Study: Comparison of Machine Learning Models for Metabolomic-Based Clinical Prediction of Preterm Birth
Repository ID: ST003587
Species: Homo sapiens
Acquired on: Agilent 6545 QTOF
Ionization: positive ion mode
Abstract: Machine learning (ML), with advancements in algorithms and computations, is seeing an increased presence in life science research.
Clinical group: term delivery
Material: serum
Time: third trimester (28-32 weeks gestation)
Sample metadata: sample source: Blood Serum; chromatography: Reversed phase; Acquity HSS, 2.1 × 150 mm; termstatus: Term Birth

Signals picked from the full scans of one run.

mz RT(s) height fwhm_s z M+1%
305.135 355 6.0e2 4 - -
178.121 355 4.2e2 3 - -
355.126 356 8.7e2 3 - -
279.156 356 7.3e2 11 - -
161.096 356 4.3e2 3 - -
260.102 357 6.0e2 3 - -
273.167 357 2.1e3 3 - -
343.172 357 1.2e3 5 - -
211.095 357 6.2e2 8 - -
105.033 357 5.0e2 3 - -
551.302 357 4.5e2 8 - -
149.059 358 1.6e3 3 - -
625.375 358 1.2e3 8 1 29
283.114 358 2.1e3 5 - -
289.140 359 7.0e2 4 - -
169.086 359 4.7e2 3 - -
353.156 359 4.5e2 6 - -
195.099 359 1.8e3 4 - -
209.078 359 6.0e2 5 - -
139.112 359 5.4e2 4 - -
333.144 360 1.7e3 4 1 18
420.264 360 6.0e2 8 - -
326.193 360 5.3e2 4 - -
144.138 360 8.8e2 3 - -
262.141 360 7.7e2 3 - -
217.081 360 6.0e2 11 - -
337.125 360 4.0e2 3 - -
243.157 361 2.4e3 5 - -
346.195 361 5.4e2 8 - -
126.549 361 4.5e2 13 - -
323.145 361 4.0e2 11 - -
318.130 361 5.7e2 3 - -
125.541 361 5.0e2 3 - -
231.099 361 4.1e2 7 - -
188.104 362 5.1e2 2 - -
166.123 362 4.7e2 3 - -
265.188 362 5.8e2 3 - -
295.151 362 1.3e3 7 - -
149.023 363 8.2e2 3 - -
669.402 363 5.6e2 8 - -
271.151 363 2.6e3 3 1 12
242.247 363 8.7e2 3 - -
244.263 363 7.7e2 3 - -
181.122 363 7.2e2 4 - -
291.118 364 6.8e2 7 - -
247.153 364 5.2e2 3 - -
177.006 364 4.5e2 28 - -
111.080 364 7.4e2 4 - -
163.567 364 6.0e2 5 - -
167.107 364 5.2e2 6 - -
387.198 365 9.0e2 6 - -
235.130 365 1.5e3 10 - -
327.140 365 7.0e2 4 - -
177.148 365 5.1e2 4 - -
313.161 365 4.3e2 4 - -
201.136 365 5.5e2 4 - -
97.008 366 4.2e2 13 - -
257.136 366 5.9e2 9 - -
236.127 366 5.8e2 4 - -
317.192 366 5.6e2 4 - -
251.125 366 1.2e3 12 - -
315.156 367 7.0e2 4 - -
368.209 367 5.9e2 8 - -
253.104 367 4.5e2 5 - -
205.083 367 4.3e2 7 - -
369.151 367 1.4e3 6 - -
172.133 367 5.4e2 4 - -
390.221 367 5.3e2 7 - -
234.114 367 3.9e2 2 - -
233.114 368 1.7e3 15 - -
231.060 368 7.7e2 3 - -
287.147 368 5.3e2 6 - -
249.146 368 4.7e2 9 - -
271.151 368 2.7e3 4 1 14
178.087 368 4.1e2 3 - -
253.140 369 9.6e2 9 - -
267.156 369 4.0e2 19 - -
255.120 369 6.1e2 4 - -
141.554 369 1.6e3 3 - -
287.182 369 1.3e3 6 - -
185.117 369 1.3e3 3 - -
263.125 369 7.3e2 9 - -
339.177 369 5.1e2 7 - -
287.080 369 5.1e2 3 - -
247.093 369 4.8e2 7 - -
164.107 370 6.5e2 4 - -
293.135 370 9.5e2 5 - -
295.115 370 5.6e2 9 - -
431.224 371 6.3e2 4 - -
412.234 371 4.6e2 8 - -
256.967 371 4.2e2 3 - -
232.990 371 7.7e2 3 - -
211.093 371 7.5e2 6 - -
254.971 371 5.7e2 3 - -
147.080 372 6.6e2 5 - -
234.986 372 5.2e2 4 - -
233.076 372 4.5e2 3 - -
347.159 372 4.4e2 3 - -
477.265 372 4.2e2 11 - -
125.095 372 5.6e2 5 - -
552.342 373 7.2e2 9 - -
309.166 373 4.7e2 46 - -
318.130 373 8.7e2 3 - -
325.161 373 6.3e2 9 - -
61.508 373 5.2e2 2 - -
596.368 374 5.8e2 8 - -
361.219 374 4.2e2 2 - -
302.232 375 1.7e3 3 - -
244.263 375 8.1e2 3 - -
242.247 375 7.4e2 4 - -
305.135 376 1.1e3 5 - -
241.141 376 6.7e2 6 - -
231.099 376 4.4e2 8 - -
237.109 376 2.6e3 4 1 17
180.048 376 6.9e2 4 - -
521.292 376 5.5e2 9 - -
205.131 377 4.4e2 4 - -
595.365 377 2.3e3 9 - -
91.006 377 4.6e2 25 - -
205.084 377 2.5e3 4 - -
186.149 378 4.0e2 3 - -
264.157 378 1.7e3 3 - -
355.172 378 4.8e2 5 - -
303.120 379 2.5e3 4 1 16
639.391 379 1.7e3 7 1 26
281.135 379 1.1e3 6 - -
105.033 379 7.7e2 3 - -
241.104 379 7.6e2 4 - -
291.120 379 5.8e2 4 - -
223.094 380 1.9e3 4 - -
242.175 380 1.6e3 3 - -
247.093 380 5.8e2 4 - -
227.126 380 5.7e2 13 - -
302.031 380 5.2e2 3 - -
326.982 380 4.5e2 3 - -
155.107 380 4.3e2 6 - -
499.250 380 4.5e2 4 - -
217.082 380 4.3e2 4 - -
253.105 380 4.0e2 4 - -
261.110 381 1.8e3 4 - -
323.145 381 7.8e2 18 - -
126.549 381 5.1e2 5 - -
363.216 381 1.6e3 3 - -
683.417 382 8.6e2 9 - -
399.177 382 6.9e2 3 - -
208.075 382 1.6e3 3 2 21
565.318 382 5.2e2 8 - -
231.097 382 4.1e2 3 - -
353.203 383 7.9e2 8 - -
230.175 383 5.7e2 4 - -
200.164 383 5.4e2 10 - -
299.145 383 4.6e2 9 - -
235.094 383 1.9e3 4 - -
212.164 383 8.0e2 4 - -
130.065 384 1.3e3 4 - -
265.141 384 9.5e2 28 - -
279.156 384 7.9e2 19 - -
97.008 384 4.2e2 34 - -
61.509 384 4.1e2 13 - -
190.086 384 2.1e3 3 - -
225.111 384 4.6e2 9 - -
609.344 384 4.5e2 8 - -
240.157 384 4.2e2 7 - -
135.033 384 5.0e2 3 - -
223.150 384 4.4e2 8 - -
307.151 384 4.0e2 11 - -
375.216 385 1.0e3 9 - -
279.120 385 5.7e2 9 - -
727.443 385 4.0e2 8 - -
285.130 385 8.7e2 3 - -
252.123 386 1.8e3 3 - -
134.096 386 2.1e3 4 - -
389.249 386 9.7e2 7 - -
267.156 386 4.0e2 5 - -
124.551 386 5.1e2 17 - -
122.097 387 1.2e3 4 - -
375.718 387 3.9e2 8 - -
293.135 387 1.8e3 5 1 15
195.099 387 6.7e2 7 - -
339.140 387 6.2e2 7 - -
293.195 387 3.9e2 4 - -
329.157 388 4.4e2 8 - -
242.248 388 5.7e2 4 - -
311.182 388 3.9e2 8 - -
397.229 389 8.8e2 8 - -
340.209 389 1.9e3 3 - -
433.276 389 1.1e3 8 - -
246.242 389 1.7e3 4 - -
265.104 389 5.7e2 18 - -
367.135 390 1.4e3 4 - -
241.104 390 5.8e2 5 - -
419.242 390 7.9e2 7 - -
339.177 391 1.2e3 4 - -
304.028 391 4.6e2 3 - -
238.177 391 2.7e3 4 1 16
356.206 391 8.1e2 4 - -
302.032 391 7.6e2 3 - -
214.143 391 7.4e2 4 - -
159.116 391 4.2e2 3 - -
441.255 392 6.7e2 9 - -
